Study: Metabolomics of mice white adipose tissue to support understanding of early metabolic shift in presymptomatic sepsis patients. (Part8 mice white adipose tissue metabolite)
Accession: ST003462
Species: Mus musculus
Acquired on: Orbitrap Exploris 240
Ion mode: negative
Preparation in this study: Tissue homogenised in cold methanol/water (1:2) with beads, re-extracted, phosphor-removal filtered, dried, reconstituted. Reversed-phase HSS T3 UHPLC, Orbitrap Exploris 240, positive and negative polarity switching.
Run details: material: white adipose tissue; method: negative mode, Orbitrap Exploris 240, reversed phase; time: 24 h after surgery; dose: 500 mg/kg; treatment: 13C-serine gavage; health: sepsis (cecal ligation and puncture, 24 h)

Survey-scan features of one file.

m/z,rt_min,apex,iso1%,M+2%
68.996,12.44,1.1e6,-,-
100.934,12.51,1.6e6,-,-
123.902,12.52,2.6e5,-,-
145.931,12.53,2.8e6,-,-
135.902,12.53,2.7e6,-,-
68.996,12.60,1.1e6,-,-
68.996,12.68,1.1e6,-,-
100.934,12.76,1.7e6,-,-
68.996,12.83,1.0e6,-,-
100.934,12.86,1.7e6,-,-
68.996,12.97,1.2e6,-,-
102.949,13.00,4.0e5,-,-
454.135,13.01,5.7e5,21,61
464.164,13.01,5.1e5,28,29
100.934,13.02,1.6e6,-,-
474.192,13.04,2.1e5,-,-
529.803,13.06,3.0e5,-,-
135.902,13.19,2.7e6,-,-
100.934,13.19,1.6e6,-,-
68.996,13.20,1.1e6,-,-
68.996,13.32,1.1e6,-,-
100.934,13.35,1.6e6,-,-
68.996,13.43,1.0e6,-,-
68.996,13.46,1.1e6,-,-
529.803,13.53,4.2e5,-,-
100.934,13.59,1.5e6,-,-
68.996,13.63,1.0e6,-,-
100.934,13.69,1.8e6,-,-
68.996,13.70,1.1e6,-,-
100.934,13.76,1.6e6,-,-
100.934,13.86,1.9e6,-,-
68.996,13.89,1.1e6,-,-
68.996,14.00,1.0e6,-,-
68.996,14.04,1.1e6,-,-
68.996,14.29,1.2e6,-,-
123.902,14.31,2.6e5,-,-
412.192,14.43,7.7e5,32,6
474.192,14.43,3.6e5,20,-
464.164,14.43,2.1e5,27,35
425.170,14.43,2.1e5,33,-
68.996,14.45,1.4e6,-,-
68.996,14.49,1.3e6,-,-
100.934,14.53,2.2e6,-,-
68.996,14.55,1.2e6,-,-
100.934,14.70,1.1e6,-,-
100.934,14.77,2.0e6,-,-
125.873,14.77,1.6e6,-,-
100.934,14.86,1.7e6,-,-
100.934,14.93,1.8e6,-,-
125.873,14.93,1.4e6,-,-
